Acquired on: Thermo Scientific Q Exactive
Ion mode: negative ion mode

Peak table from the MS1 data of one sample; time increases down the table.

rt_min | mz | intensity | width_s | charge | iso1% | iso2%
7.82 | 694.666 | 6.9e5 | 44 | - | - | -
7.82 | 694.001 | 6.7e5 | 43 | - | - | -
7.82 | 516.657 | 4.8e5 | 42 | 3 | 74 | -
7.82 | 426.987 | 4.7e5 | 40 | - | - | -
7.82 | 697.329 | 3.8e5 | 35 | - | - | -
7.82 | 487.493 | 2.9e5 | 46 | - | - | -
7.82 | 838.670 | 2.9e5 | 18 | - | - | -
7.82 | 697.995 | 2.6e5 | 34 | - | - | -
7.82 | 642.994 | 1.8e5 | 21 | - | - | -
7.82 | 731.333 | 1.7e5 | 22 | - | - | -
7.82 | 834.675 | 1.3e5 | 12 | - | - | -
7.82 | 639.000 | 1.3e5 | 3 | - | - | -
7.82 | 800.006 | 1.2e5 | 11 | - | - | -
7.83 | 384.483 | 6.8e5 | 47 | - | - | -
7.83 | 463.654 | 3.0e5 | 20 | - | - | -
7.83 | 305.067 | 2.2e5 | 26 | - | - | -
7.83 | 678.996 | 1.5e5 | 9 | - | - | -
7.83 | 729.335 | 1.5e5 | 12 | - | - | -
7.83 | 159.085 | 1.1e5 | 29 | - | - | -
7.83 | 764.006 | 1.0e5 | 29 | - | - | -
7.83 | 433.492 | 1.7e5 | 41 | - | - | -
7.83 | 140.923 | 1.3e5 | 7 | - | - | -
7.83 | 141.973 | 1.1e5 | 43 | - | - | -
7.84 | 836.673 | 3.8e5 | 42 | - | - | -
7.84 | 410.651 | 2.5e5 | 12 | - | - | -
7.84 | 730.667 | 2.3e5 | 11 | - | - | -
7.84 | 359.978 | 2.2e5 | 45 | - | - | -
7.84 | 447.318 | 2.5e5 | 27 | - | - | -
7.84 | 835.009 | 1.3e5 | 10 | 3 | 150 | -
7.84 | 478.659 | 1.1e5 | 10 | - | - | -
7.84 | 804.665 | 1.1e5 | 18 | - | - | -
7.85 | 436.487 | 6.9e5 | 46 | - | - | -
7.85 | 302.981 | 5.3e5 | 47 | - | - | -
7.85 | 274.482 | 3.2e5 | 46 | - | - | -
7.85 | 840.002 | 2.9e5 | 22 | - | - | -
7.85 | 768.000 | 1.6e5 | 13 | - | - | -
7.85 | 840.667 | 1.4e5 | 7 | - | - | -
7.86 | 499.655 | 8.6e5 | 42 | - | - | -
7.86 | 463.987 | 8.3e5 | 48 | - | - | -
7.86 | 461.990 | 7.8e5 | 47 | - | - | -
7.86 | 305.976 | 7.6e5 | 47 | - | - | -
7.86 | 497.658 | 6.7e5 | 42 | - | - | -
7.86 | 444.655 | 3.9e5 | 44 | - | - | -
7.86 | 501.652 | 2.3e5 | 30 | - | - | -
7.86 | 514.660 | 2.3e5 | 28 | - | - | -
7.86 | 587.328 | 2.0e5 | 9 | - | - | -
7.86 | 495.661 | 1.3e5 | 7 | - | - | -
7.86 | 871.342 | 1.2e5 | 8 | - | - | -
7.86 | 625.327 | 1.0e5 | 17 | - | - | -
7.86 | 587.994 | 2.0e5 | 11 | - | - | -
7.86 | 802.003 | 1.8e5 | 12 | - | - | -
7.86 | 534.325 | 1.2e5 | 6 | - | - | -
7.86 | 697.662 | 1.1e5 | 5 | - | - | -
7.87 | 425.656 | 2.6e5 | 22 | - | - | -
7.87 | 623.995 | 2.2e5 | 46 | - | - | -
7.87 | 486.495 | 1.4e5 | 11 | - | - | -
7.87 | 589.991 | 1.1e5 | 7 | - | - | -
7.87 | 276.479 | 3.9e5 | 46 | - | - | -
7.87 | 836.008 | 3.7e5 | 43 | - | - | -
7.87 | 518.654 | 2.5e5 | 14 | 3 | 80 | -
7.87 | 519.986 | 2.4e5 | 48 | - | - | -
7.87 | 143.970 | 1.1e5 | 49 | - | - | -
7.87 | 838.337 | 1.1e5 | 14 | - | - | -
7.88 | 490.489 | 6.0e5 | 47 | - | - | -
7.88 | 696.663 | 4.8e5 | 40 | - | - | -
7.88 | 481.988 | 2.8e5 | 34 | - | - | -
7.88 | 208.061 | 2.6e5 | 9 | - | - | -
7.88 | 839.003 | 2.6e5 | 38 | - | - | -
7.88 | 406.990 | 2.2e5 | 46 | - | - | -
7.88 | 405.992 | 2.1e5 | 40 | - | - | -
7.88 | 588.659 | 1.6e5 | 22 | - | - | -
7.88 | 606.993 | 1.5e5 | 5 | - | - | -
7.88 | 437.486 | 5.5e5 | 47 | - | - | -
7.88 | 692.669 | 3.1e5 | 35 | - | - | -
7.88 | 300.984 | 3.0e5 | 47 | - | - | -
7.88 | 514.993 | 2.8e5 | 42 | 3 | 138 | -
7.88 | 784.336 | 2.4e5 | 34 | - | - | -
7.88 | 462.323 | 2.3e5 | 33 | - | - | -
7.88 | 766.668 | 1.9e5 | 14 | - | - | -
7.88 | 549.996 | 1.5e5 | 5 | - | - | -
7.88 | 834.010 | 1.3e5 | 11 | - | - | -
7.89 | 695.332 | 7.1e5 | 45 | - | - | -
7.89 | 435.489 | 5.9e5 | 46 | - | - | -
7.89 | 466.983 | 3.6e5 | 46 | - | - | -
7.89 | 544.490 | 2.0e5 | 44 | - | - | -
7.89 | 766.003 | 1.7e5 | 35 | - | - | -
7.89 | 874.671 | 1.5e5 | 23 | - | - | -
7.89 | 800.672 | 1.3e5 | 7 | - | - | -
7.89 | 534.990 | 1.3e5 | 7 | - | - | -
7.89 | 841.000 | 1.2e5 | 36 | 3 | 79 | -
7.89 | 656.667 | 1.0e5 | 10 | - | - | -
7.89 | 252.973 | 4.5e5 | 47 | - | - | -
7.89 | 146.967 | 4.3e5 | 47 | - | - | -
7.89 | 551.993 | 4.2e5 | 43 | 1 | 16 | -
7.89 | 380.489 | 3.3e5 | 42 | - | - | -
7.89 | 550.661 | 2.7e5 | 28 | - | - | -
7.89 | 767.334 | 2.0e5 | 11 | - | - | -
7.89 | 459.993 | 1.9e5 | 36 | - | - | -
7.89 | 596.495 | 1.9e5 | 47 | - | - | -
7.89 | 443.324 | 1.8e5 | 25 | - | - | -
7.89 | 786.333 | 1.4e5 | 8 | - | - | -
7.89 | 329.981 | 1.2e5 | 36 | - | - | -
7.89 | 108.029 | 1.2e5 | 42 | - | - | -
7.90 | 91.967 | 8.2e5 | 47 | - | - | -
7.90 | 408.654 | 2.2e5 | 39 | - | - | -
7.90 | 786.998 | 1.4e5 | 22 | - | - | -
7.90 | 70.965 | 1.3e5 | 11 | - | - | -
7.90 | 72.963 | 1.1e5 | 10 | - | - | -
7.90 | 87.999 | 1.0e5 | 11 | - | - | -
7.90 | 332.478 | 5.1e5 | 46 | - | - | -
7.90 | 839.336 | 2.5e5 | 43 | - | - | -
7.90 | 622.664 | 1.3e5 | 9 | 3 | 111 | -
7.90 | 925.010 | 1.1e5 | 7 | - | - | -
7.90 | 196.065 | 1.0e5 | 11 | - | - | -
7.91 | 500.321 | 6.0e5 | 43 | - | - | -
7.91 | 837.006 | 3.1e5 | 40 | - | - | -
7.91 | 480.656 | 3.0e5 | 40 | - | - | -
7.91 | 461.657 | 1.6e5 | 32 | - | - | -
7.91 | 875.336 | 1.4e5 | 11 | - | - | -
7.91 | 604.330 | 1.4e5 | 10 | - | - | -
7.91 | 768.665 | 1.2e5 | 11 | - | - | -
7.91 | 424.990 | 1.0e5 | 15 | - | - | -
7.91 | 980.678 | 1.0e5 | 5 | - | - | -
7.91 | 785.002 | 3.2e5 | 32 | - | - | -
7.91 | 640.332 | 1.9e5 | 17 | - | - | -
7.91 | 72.923 | 1.1e5 | 27 | - | - | -
7.91 | 195.888 | 1.0e5 | 28 | - | - | -
7.92 | 873.340 | 1.8e5 | 35 | - | - | -
7.92 | 694.999 | 1.4e5 | 7 | - | - | -
7.94 | 128.035 | 4.7e5 | 44 | - | - | -
7.94 | 263.113 | 2.1e5 | 10 | - | - | -
7.96 | 112.999 | 1.1e5 | 17 | - | - | -
7.97 | 231.992 | 3.5e5 | 8 | - | - | -
7.98 | 79.957 | 1.2e5 | 25 | - | - | -
7.98 | 145.050 | 1.2e5 | 24 | - | - | -
7.99 | 256.039 | 3.5e5 | 7 | - | - | -
7.99 | 152.002 | 2.9e5 | 8 | - | - | -
7.99 | 93.034 | 2.8e5 | 8 | - | - | -
7.99 | 137.024 | 2.5e5 | 7 | - | - | -
8.00 | 198.954 | 2.4e5 | 7 | - | - | -
8.00 | 258.921 | 1.4e5 | 6 | - | - | -
8.00 | 217.984 | 1.6e5 | 7 | - | - | -
8.00 | 148.007 | 1.0e5 | 6 | - | - | -
8.00 | 182.002 | 1.0e5 | 23 | - | - | -
8.01 | 194.045 | 3.1e5 | 20 | 1 | 11 | -
8.02 | 330.919 | 2.2e5 | 4 | 1 | 26 | 43
8.02 | 130.889 | 3.2e5 | 12 | 1 | 11 | 37
8.02 | 130.957 | 1.5e5 | 68 | - | - | -
8.02 | 312.908 | 1.2e5 | 6 | - | - | -
8.02 | 167.989 | 1.1e5 | 10 | - | - | -
8.03 | 190.037 | 4.8e5 | 23 | 1 | 8 | -
8.03 | 208.934 | 4.8e5 | 5 | - | - | -
8.03 | 128.892 | 2.8e5 | 11 | 1 | 14 | -
8.03 | 210.931 | 2.0e5 | 5 | - | - | -
8.03 | 96.922 | 2.0e5 | 57 | - | - | -
8.04 | 303.146 | 6.7e5 | 9 | 1 | 16 | -
8.04 | 140.986 | 5.0e5 | 9 | - | - | -
8.04 | 99.008 | 1.3e5 | 5 | - | - | -
8.04 | 261.088 | 1.2e5 | 8 | - | - | -
8.04 | 108.902 | 1.2e5 | 19 | - | - | -
8.04 | 168.066 | 2.9e5 | 17 | - | - | -
8.04 | 88.004 | 1.6e5 | 32 | - | - | -
8.04 | 214.072 | 1.3e5 | 7 | - | - | -
8.05 | 129.055 | 2.6e5 | 63 | - | - | -
8.05 | 115.003 | 4.2e5 | 17 | - | - | -
8.06 | 235.072 | 5.1e5 | 6 | 1 | 13 | -
8.06 | 191.082 | 3.4e5 | 8 | - | - | -
8.06 | 220.971 | 1.0e5 | 11 | - | - | -
8.06 | 94.965 | 2.1e5 | 12 | - | - | -
8.08 | 195.010 | 1.7e5 | 13 | - | - | -
8.08 | 118.969 | 1.5e5 | 35 | - | - | -
8.08 | 261.097 | 1.3e5 | 7 | - | - | -
8.08 | 118.041 | 1.3e5 | 48 | - | - | -
8.08 | 319.139 | 6.6e5 | 9 | 1 | 16 | -
8.08 | 193.013 | 4.9e5 | 14 | - | - | -
8.08 | 115.040 | 4.2e5 | 49 | - | - | -
8.08 | 137.986 | 1.3e5 | 9 | - | - | -
8.09 | 411.107 | 3.8e5 | 11 | 1 | 20 | -
8.09 | 128.999 | 3.2e5 | 28 | - | - | -
8.10 | 130.996 | 2.2e5 | 22 | - | - | -
8.10 | 355.116 | 1.6e5 | 9 | - | - | -
8.10 | 293.078 | 2.7e5 | 8 | 1 | 14 | -
8.10 | 85.029 | 2.5e5 | 22 | - | - | -
8.10 | 114.031 | 2.2e5 | 13 | - | - | -
8.10 | 274.002 | 1.6e5 | 9 | - | - | -
8.10 | 413.104 | 1.3e5 | 10 | - | - | -
8.10 | 272.034 | 1.2e5 | 11 | - | - | -
8.11 | 80.965 | 3.8e5 | 19 | - | - | -
8.11 | 223.028 | 2.6e5 | 27 | - | - | -
8.11 | 321.112 | 1.4e5 | 6 | - | - | -
8.12 | 110.975 | 2.0e5 | 17 | - | - | -
8.12 | 87.045 | 2.6e5 | 45 | - | - | -
8.13 | 276.977 | 2.0e5 | 11 | - | - | -
8.13 | 297.031 | 2.0e5 | 11 | - | - | -
8.13 | 71.013 | 1.7e5 | 47 | - | - | -
8.13 | 213.051 | 1.1e5 | 18 | - | - | -
8.13 | 208.985 | 8.3e5 | 21 | 1 | 7 | 32
8.13 | 159.905 | 2.0e5 | 11 | - | - | -
8.13 | 205.050 | 1.6e5 | 16 | - | - | -
8.13 | 296.028 | 1.5e5 | 17 | - | - | -
8.13 | 195.088 | 1.1e5 | 11 | - | - | -
8.13 | 112.988 | 1.1e5 | 12 | - | - | -
8.14 | 305.056 | 4.9e5 | 12 | 1 | 19 | -
8.14 | 224.067 | 4.2e5 | 18 | 1 | 13 | -
8.14 | 341.032 | 2.8e5 | 12 | - | - | -
8.14 | 225.026 | 2.5e5 | 26 | - | - | -
8.14 | 329.152 | 2.1e5 | 13 | 1 | 20 | 34
8.14 | 150.056 | 2.0e5 | 18 | - | - | -
8.14 | 287.964 | 2.0e5 | 8 | - | - | -
8.14 | 170.024 | 1.4e5 | 7 | - | - | -
8.14 | 225.051 | 1.2e5 | 13 | - | - | -
8.14 | 90.019 | 1.1e5 | 46 | - | - | -
8.14 | 74.024 | 1.1e5 | 7 | - | - | -
8.14 | 343.029 | 1.0e5 | 11 | - | - | -
8.14 | 226.012 | 2.7e5 | 23 | - | - | -
8.14 | 186.924 | 2.2e5 | 12 | - | - | -
8.14 | 96.969 | 2.2e5 | 47 | - | - | -
8.14 | 220.032 | 1.7e5 | 11 | - | - | -
8.14 | 259.039 | 1.1e5 | 13 | - | - | -
8.15 | 373.034 | 2.0e5 | 11 | 1 | 19 | -
8.15 | 148.040 | 2.0e5 | 18 | - | - | -
8.15 | 243.098 | 1.4e5 | 12 | - | - | -
8.15 | 136.891 | 4.4e5 | 21 | - | - | -
8.15 | 116.972 | 4.4e5 | 43 | - | - | -
8.15 | 294.032 | 3.9e5 | 18 | - | - | -
8.15 | 173.009 | 2.7e5 | 21 | - | - | -
8.15 | 227.999 | 2.2e5 | 19 | - | - | -
8.15 | 191.019 | 2.0e5 | 17 | - | - | -
8.15 | 192.030 | 2.0e5 | 17 | - | - | -
8.15 | 135.894 | 1.7e5 | 19 | - | - | -
8.15 | 111.008 | 1.3e5 | 26 | - | - | -
8.16 | 262.058 | 1.2e5 | 16 | - | - | -
8.17 | 246.056 | 1.5e5 | 25 | - | - | -
8.18 | 209.854 | 1.1e5 | 4 | - | - | -
8.19 | 101.060 | 3.5e5 | 47 | - | - | -
8.19 | 115.076 | 3.1e5 | 49 | - | - | -
8.19 | 210.045 | 1.1e5 | 9 | - | - | -
8.20 | 153.868 | 1.7e5 | 21 | - | - | -
8.20 | 227.103 | 1.5e5 | 8 | - | - | -
8.23 | 83.025 | 4.6e5 | 50 | - | - | -
8.23 | 155.865 | 1.1e5 | 20 | - | - | -
8.24 | 73.029 | 7.7e5 | 55 | 1 | 5 | -
8.27 | 243.134 | 1.3e5 | 10 | - | - | -
8.28 | 309.043 | 3.0e5 | 28 | - | - | -
8.29 | 321.051 | 1.5e5 | 23 | - | - | -
8.30 | 249.097 | 7.3e5 | 10 | - | - | -
8.31 | 273.066 | 4.8e5 | 31 | - | - | -
8.31 | 138.019 | 4.3e5 | 48 | - | - | -
8.31 | 111.020 | 3.1e5 | 20 | - | - | -
8.31 | 236.004 | 1.5e5 | 35 | - | - | -
8.32 | 155.009 | 3.7e5 | 13 | 1 | 7 | -
8.32 | 632.300 | 2.2e5 | 11 | 1 | 36 | -
8.32 | 201.802 | 2.1e5 | 23 | - | - | -
8.32 | 311.040 | 1.1e5 | 23 | - | - | -
8.34 | 97.965 | 1.1e5 | 38 | - | - | -
8.36 | 124.984 | 2.4e5 | 35 | - | - | -
8.37 | 130.051 | 6.2e5 | 10 | 1 | 7 | -
8.37 | 156.018 | 1.6e5 | 35 | - | - | -
8.39 | 74.024 | 1.1e5 | 4 | - | - | -
8.40 | 250.047 | 1.5e5 | 33 | - | - | -
8.40 | 336.062 | 1.1e5 | 28 | - | - | -
8.40 | 146.024 | 1.0e5 | 234 | - | - | -
8.42 | 276.066 | 2.0e5 | 10 | - | - | -
8.45 | 127.001 | 1.5e5 | 62 | - | - | -
8.47 | 176.002 | 2.3e5 | 11 | - | - | -
8.47 | 162.042 | 4.1e5 | 23 | - | - | -
8.48 | 88.998 | 1.1e5 | 2 | - | - | -
8.49 | 89.051 | 1.6e5 | 6 | - | - | -
8.49 | 103.073 | 1.2e5 | 5 | - | - | -
8.51 | 185.043 | 1.1e5 | 12 | - | - | -
8.58 | 103.007 | 1.0e5 | 5 | - | - | -
8.59 | 89.052 | 1.3e5 | 3 | - | - | -
8.60 | 235.072 | 1.1e5 | 7 | - | - | -
8.61 | 140.964 | 1.0e5 | 5 | - | - | -
8.63 | 191.044 | 1.3e5 | 10 | - | - | -
8.64 | 141.070 | 1.0e5 | 10 | - | - | -
8.65 | 99.009 | 4.1e5 | 13 | - | - | -
8.65 | 174.016 | 2.2e5 | 10 | 1 | 12 | -
8.65 | 164.138 | 2.7e5 | 3 | - | - | -
8.66 | 214.021 | 1.3e5 | 7 | - | - | -
8.69 | 151.026 | 7.6e5 | 7 | - | - | -
8.69 | 267.073 | 4.2e5 | 34 | 1 | 13 | -
8.70 | 217.998 | 1.7e5 | 3 | - | - | -
8.70 | 144.103 | 1.9e5 | 26 | - | - | -
8.71 | 88.040 | 1.9e5 | 4 | - | - | -
8.73 | 130.051 | 3.1e5 | 9 | 1 | 7 | -
8.74 | 164.004 | 4.0e5 | 3 | - | - | -
8.74 | 218.203 | 1.9e5 | 2 | - | - | -
8.74 | 140.963 | 1.1e5 | 5 | - | - | -
8.75 | 366.063 | 1.1e5 | 10 | - | - | -
8.75 | 201.088 | 1.1e5 | 7 | - | - | -
8.76 | 85.999 | 5.0e5 | 46 | - | - | -
8.76 | 88.040 | 4.3e5 | 3 | - | - | -
8.77 | 219.077 | 1.9e5 | 20 | - | - | -
8.78 | 218.001 | 6.3e5 | 5 | - | - | -
8.78 | 218.210 | 2.4e5 | 3 | - | - | -
8.79 | 364.123 | 1.5e5 | 12 | - | - | -
8.80 | 141.070 | 1.1e5 | 10 | - | - | -
8.80 | 203.174 | 1.0e5 | 8 | - | - | -
8.80 | 218.206 | 8.0e5 | 5 | - | - | -
8.80 | 101.060 | 3.1e5 | 5 | - | - | -
8.80 | 257.080 | 2.5e5 | 10 | - | - | -
8.80 | 444.203 | 1.2e5 | 6 | - | - | -
8.81 | 300.106 | 2.6e5 | 8 | - | - | -
8.81 | 334.020 | 1.1e5 | 9 | - | - | -
8.81 | 445.199 | 3.6e5 | 7 | - | - | -
8.81 | 233.154 | 1.1e5 | 87 | - | - | -
8.82 | 88.040 | 6.8e5 | 7 | - | - | -
8.82 | 278.058 | 2.0e5 | 8 | 1 | 17 | -
8.82 | 303.080 | 7.6e5 | 10 | - | - | -
8.82 | 164.003 | 5.5e5 | 4 | - | - | -
8.82 | 321.080 | 1.4e5 | 13 | - | - | -
8.82 | 459.195 | 1.1e5 | 6 | - | - | -
8.83 | 140.962 | 1.0e5 | 5 | - | - | -
8.83 | 276.061 | 5.4e5 | 9 | 1 | 17 | -
8.83 | 322.077 | 5.0e5 | 13 | 1 | 13 | -
8.83 | 303.029 | 4.2e5 | 11 | 1 | 17 | -
8.83 | 244.099 | 1.3e5 | 12 | - | - | -
8.84 | 138.019 | 4.5e5 | 4 | - | - | -
8.84 | 141.071 | 1.1e5 | 2 | - | - | -
8.84 | 400.054 | 1.1e5 | 12 | 1 | 15 | -
8.86 | 142.020 | 4.0e5 | 77 | - | - | -
8.86 | 244.082 | 1.1e5 | 10 | - | - | -
8.86 | 410.130 | 1.0e5 | 9 | - | - | -
8.86 | 218.000 | 8.5e5 | 4 | 1 | 10 | -
8.86 | 280.946 | 1.0e5 | 9 | - | - | -
8.87 | 140.963 | 1.2e5 | 4 | - | - | -
8.87 | 164.004 | 6.3e5 | 4 | - | - | -
8.87 | 115.040 | 4.0e5 | 7 | - | - | -
8.87 | 186.103 | 3.3e5 | 232 | - | - | -
8.87 | 148.048 | 2.0e5 | 2 | - | - | -
8.87 | 256.236 | 1.4e5 | 173 | - | - | -
8.88 | 115.076 | 2.7e5 | 2 | - | - | -
8.89 | 281.248 | 1.0e5 | 7 | - | - | -
8.90 | 218.002 | 4.8e5 | 2 | 1 | 9 | -
8.90 | 138.019 | 4.1e5 | 1 | - | - | -
8.90 | 202.992 | 1.1e5 | 2 | - | - | -
8.90 | 140.964 | 1.0e5 | 2 | - | - | -
8.91 | 101.060 | 2.9e5 | 2 | 1 | 5 | -
8.91 | 285.085 | 1.4e5 | 26 | - | - | -
8.91 | 115.040 | 3.7e5 | 3 | 1 | 9 | -
8.92 | 72.009 | 1.1e5 | 4 | - | - | -
8.92 | 105.989 | 6.7e5 | 80 | - | - | -
8.92 | 138.019 | 3.9e5 | 2 | - | - | -
8.92 | 115.076 | 2.9e5 | 11 | - | - | -
8.92 | 584.204 | 1.8e5 | 11 | 1 | 33 | -
8.92 | 239.059 | 1.2e5 | 25 | - | - | -
8.93 | 73.029 | 4.6e5 | 5 | - | - | -
8.93 | 106.041 | 1.2e5 | 3 | - | - | -
8.93 | 142.066 | 1.1e5 | 26 | - | - | -
8.94 | 164.003 | 7.4e5 | 3 | - | - | -
8.94 | 618.175 | 1.3e5 | 10 | 1 | 41 | -
8.95 | 194.045 | 2.3e5 | 9 | - | - | -
8.95 | 141.070 | 1.1e5 | 5 | - | - | -
8.95 | 101.060 | 2.9e5 | 3 | - | - | -
8.95 | 181.073 | 1.1e5 | 10 | - | - | -
8.95 | 143.021 | 1.0e5 | 66 | - | - | -
8.96 | 246.074 | 7.5e5 | 31 | - | - | -
8.96 | 138.019 | 4.2e5 | 5 | - | - | -
8.96 | 235.953 | 3.0e5 | 25 | - | - | -
8.97 | 119.050 | 1.3e5 | 26 | - | - | -
8.98 | 199.037 | 4.3e5 | 7 | 1 | 6 | -
8.98 | 208.934 | 3.8e5 | 26 | - | - | -
8.98 | 200.048 | 1.4e5 | 26 | - | - | -
8.98 | 236.004 | 1.3e5 | 39 | - | - | -
8.99 | 210.931 | 1.6e5 | 24 | - | - | -
8.99 | 130.134 | 5.3e5 | 2 | - | - | -
9.00 | 119.947 | 4.9e5 | 58 | - | - | -
9.00 | 158.061 | 2.4e5 | 27 | - | - | -
9.01 | 101.060 | 2.9e5 | 3 | - | - | -
9.01 | 117.019 | 2.7e5 | 98 | - | - | -
9.02 | 166.078 | 2.6e5 | 26 | 1 | 18 | -
9.03 | 130.038 | 5.8e5 | 3 | 1 | 7 | -
9.03 | 101.060 | 2.8e5 | 7 | - | - | -
9.03 | 73.029 | 4.8e5 | 4 | - | - | -
9.03 | 138.019 | 4.6e5 | 4 | - | - | -
9.03 | 116.050 | 3.6e5 | 26 | - | - | -
9.03 | 148.048 | 3.0e5 | 11 | - | - | -
9.04 | 85.999 | 5.9e5 | 15 | - | - | -
9.04 | 203.176 | 1.2e5 | 9 | - | - | -
9.04 | 83.025 | 3.5e5 | 9 | - | - | -
9.04 | 165.068 | 2.8e5 | 26 | 1 | 8 | -
9.04 | 351.132 | 1.3e5 | 17 | - | - | -
9.05 | 130.135 | 6.6e5 | 2 | - | - | -
9.05 | 261.041 | 1.6e5 | 18 | - | - | -
9.06 | 94.925 | 2.4e5 | 16 | - | - | -
9.06 | 115.040 | 3.8e5 | 15 | 1 | 9 | -
9.06 | 118.066 | 1.2e5 | 23 | - | - | -
9.07 | 74.024 | 1.3e5 | 3 | - | - | -
9.07 | 164.004 | 8.4e5 | 7 | 1 | 11 | -
9.07 | 140.963 | 1.1e5 | 7 | - | - | -
9.08 | 85.999 | 5.4e5 | 4 | - | - | -
9.09 | 260.059 | 3.2e5 | 28 | - | - | -
9.09 | 164.137 | 8.0e5 | 6 | - | - | -
9.09 | 222.030 | 2.8e5 | 27 | - | - | -
9.09 | 164.007 | 2.3e5 | 3 | - | - | -
9.09 | 218.205 | 2.2e5 | 6 | - | - | -
9.09 | 141.069 | 1.1e5 | 3 | - | - | -
9.10 | 134.047 | 6.2e5 | 4 | - | - | -
9.10 | 88.040 | 2.0e5 | 9 | - | - | -
